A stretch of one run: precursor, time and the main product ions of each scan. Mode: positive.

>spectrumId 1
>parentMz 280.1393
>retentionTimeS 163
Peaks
261.0772/141, 247.0655/153, 246.1528/169
246.0622/156, 241.0304/150, 236.9321/147
233.0876/156, 231.9677/156, 224.1308/156
223.1243/1000, 222.9771/169, 222.0779/178
214.9230/141, 208.0978/137, 205.0861/247
205.0026/137, 203.9780/175, 198.2034/191
195.0052/147, 186.9548/156, 183.0470/188
182.0883/134, 180.9246/141, 173.0672/188
171.0400/134, 165.9813/172, 162.9686/153
156.1190/134, 156.0518/137, 148.0564/166
147.1158/137, 140.9557/156, 137.0789/147
135.0406/172, 116.0533/153, 96.0871/150
END

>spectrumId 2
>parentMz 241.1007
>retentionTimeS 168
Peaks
239.1288/574, 239.0880/505, 223.1286/234
223.0903/326, 221.1267/372, 219.0981/257
218.9508/234, 204.0092/262, 202.9599/262
200.9533/404, 199.9980/239, 194.8885/252
192.0564/216, 184.9652/225, 183.9677/220
183.0699/280, 182.9763/257, 180.9828/532
179.1122/234, 175.9936/220, 167.1063/229
166.0491/225, 165.8736/239, 165.0594/257
163.0752/275, 162.9729/1000, 159.1275/280
159.0773/229, 152.9593/234, 151.1162/229
133.0777/422, 123.1198/248, 116.0511/349
115.0541/220, 109.0996/225, 108.0829/220
END

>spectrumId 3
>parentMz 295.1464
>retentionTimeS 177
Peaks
293.2552/101, 293.1749/1000, 265.1380/140
261.1120/109, 259.1090/99, 250.9740/94
250.0704/259, 249.0576/156, 245.1011/94
245.0169/105, 232.0945/94, 232.0217/111
231.0163/96, 219.0994/94, 217.1194/107
193.0365/109, 192.8761/92, 189.1269/92
186.1009/96, 184.1213/96, 175.1192/115
171.0397/99, 169.9741/107, 169.0619/90
161.1335/94, 161.0992/92, 158.9440/111
157.0726/90, 155.0362/101, 151.1135/94
123.0843/99, 121.0984/94, 112.1371/99
97.0649/92, 72.0656/123, 54.0817/96
END

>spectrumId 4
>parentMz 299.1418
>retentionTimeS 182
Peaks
297.1250/454, 292.1756/417, 281.1967/398
273.8986/407, 272.1425/482, 268.9897/398
267.1095/482, 265.0738/444, 264.0573/546
260.9776/546, 252.0503/426, 237.1129/444
233.0512/472, 227.0922/417, 226.0942/454
221.1188/843, 221.0766/444, 209.0175/583
191.7808/472, 188.8565/417, 184.9624/454
173.1001/444, 171.0671/602, 168.8140/500
159.1208/1000, 157.0031/444, 142.0448/426
140.9794/426, 140.1464/463, 139.0702/407
126.8761/574, 108.1230/500, 57.8955/491
END

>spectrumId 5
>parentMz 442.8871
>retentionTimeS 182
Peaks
442.8933/1000, 441.3026/95, 441.2090/156
440.8968/475, 440.7483/103, 398.8512/497
397.8588/240, 396.8532/807, 395.8553/273
394.8587/403, 389.1764/105, 386.2997/109
368.8597/117, 357.1300/82, 351.9881/91
337.2612/86, 335.9779/102, 316.1040/98
308.1362/93, 298.1528/89, 292.1756/86
279.9587/131, 269.8780/82, 251.0894/172
238.1070/88, 225.0479/86, 199.0310/119
191.0786/81, 179.0342/98, 172.0542/82
163.0786/91, 163.0380/109, 159.0774/91
147.0491/98, 141.0408/86, 135.1216/102
END

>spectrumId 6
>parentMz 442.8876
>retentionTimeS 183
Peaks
441.1891/106, 440.8920/521, 418.2164/82
403.4718/93, 398.8519/401, 397.8630/88
397.0013/111, 396.8530/1000, 395.8596/120
394.8534/368, 385.8576/81, 384.8654/93
381.2308/79, 373.8213/81, 363.1277/84
360.1226/79, 352.9894/81, 352.8746/77
347.9481/92, 332.0362/103, 330.0517/88
322.9376/76, 306.1060/87, 305.9525/106
285.0983/84, 272.0340/88, 263.1007/74
245.1234/77, 235.2030/82, 235.1646/92
227.1038/77, 224.1480/95, 182.9757/76
181.0129/87, 140.0356/85, 139.0363/79
END

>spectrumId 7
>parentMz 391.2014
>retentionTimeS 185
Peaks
389.1910/1000, 389.0403/597, 383.7725/165
375.2165/168, 373.1982/244, 348.0184/165
343.0294/578, 332.1920/172, 326.9739/165
313.1769/162, 313.1523/162, 309.9554/172
303.1140/241, 301.0947/165, 299.2361/168
294.1553/172, 287.1653/261, 274.9073/165
272.9439/195, 270.9363/340, 270.1234/191
268.0893/215, 247.1216/178, 241.1972/208
214.0396/158, 207.1254/158, 206.0526/238
193.1280/162, 191.0729/178, 167.0376/172
163.1090/158, 160.0519/386, 159.0825/158
140.1344/191, 132.0573/158, 108.0629/162
END

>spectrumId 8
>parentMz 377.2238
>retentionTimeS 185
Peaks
377.2292/1000, 375.2550/102, 375.2143/272
375.1836/106, 374.2676/91, 370.1436/113
359.2112/87, 356.1993/89, 354.0258/106
339.0836/85, 334.9839/96, 332.9430/185
329.1424/94, 297.0984/91, 280.1427/85
278.9521/85, 278.1408/108, 245.1139/85
222.1015/87, 217.1672/85, 216.1062/100
214.0600/94, 209.1008/91, 202.0551/83
191.1232/92, 186.9547/94, 184.9625/119
174.0307/94, 161.8379/91, 152.9666/98
149.0631/83, 140.1439/87, 136.0856/94
133.0220/85, 129.0622/94, 103.0552/87
END

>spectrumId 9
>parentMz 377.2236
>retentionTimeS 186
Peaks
375.2144/1000, 375.1663/246, 375.1361/231
375.0168/227, 355.0707/237, 345.1757/335
345.1424/222, 323.1914/241, 322.9553/222
308.0899/227, 301.9927/256, 301.1355/271
287.1580/251, 281.1925/276, 274.1251/246
263.1129/241, 262.1034/310, 261.1022/266
240.0697/256, 237.0693/246, 228.9998/227
215.0304/266, 209.1320/241, 205.1560/227
204.0997/227, 195.1410/231, 192.1001/251
186.9635/222, 184.9600/251, 183.1126/301
183.0291/231, 175.0349/256, 168.0076/266
155.0882/222, 151.1110/237, 133.1043/266
END

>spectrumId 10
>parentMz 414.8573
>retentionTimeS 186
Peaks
413.2698/477, 412.9824/387, 412.8665/978
396.8523/600, 395.8608/273, 394.8476/491
388.8745/450, 386.8697/509, 384.8726/346
374.9895/277, 371.1161/268, 368.1964/264
335.9529/246, 334.1095/259, 322.9500/387
310.9402/254, 307.9481/1000, 306.9972/268
305.9499/969, 294.9606/346, 279.9525/277
276.9896/241, 251.9567/332, 250.1371/259
248.9759/268, 236.9454/268, 235.1304/277
230.0280/282, 226.0995/291, 225.1368/264
198.9518/259, 198.0697/241, 197.0577/236
185.0650/304, 184.9625/236, 144.0600/359
END

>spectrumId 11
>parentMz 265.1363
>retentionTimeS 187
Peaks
263.1644/372, 263.1242/1000, 248.1422/170
247.1087/215, 246.1303/167, 245.1541/226
238.1370/170, 236.0958/219, 230.0099/177
223.1464/212, 222.1574/170, 219.0181/208
217.1047/167, 206.9560/215, 206.0579/184
183.9781/194, 180.0257/167, 179.0736/167
176.9571/205, 173.1414/198, 169.0105/174
167.1008/167, 161.0612/191, 155.9669/174
147.0768/177, 147.0141/208, 144.9532/181
132.9460/229, 130.0814/167, 94.0415/194
END

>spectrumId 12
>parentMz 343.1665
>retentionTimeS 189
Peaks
341.1567/1000, 324.9834/338, 323.0344/358
303.2257/311, 302.9866/297, 301.0772/541
299.7973/297, 294.9442/304, 287.0572/291
281.9510/324, 277.0232/304, 273.1970/297
268.1217/297, 266.1713/324, 263.0487/365
251.9792/331, 245.0590/351, 240.2295/331
238.0667/426, 231.0952/318, 227.0885/311
225.1192/405, 217.0903/351, 211.1144/297
202.9841/291, 201.1281/331, 199.0672/291
193.0560/291, 189.0669/345, 161.0993/284
160.0476/304, 159.0445/318, 151.1112/432
147.1205/291, 144.0585/304, 52.9475/324
END

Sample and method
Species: Cyanobacteria
Instrument: maXis
Preparation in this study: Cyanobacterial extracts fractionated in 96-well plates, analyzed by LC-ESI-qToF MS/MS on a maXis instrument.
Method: LC-ESI-qToF MS/MS, maXis
Study: Cyanobacteria
Accession: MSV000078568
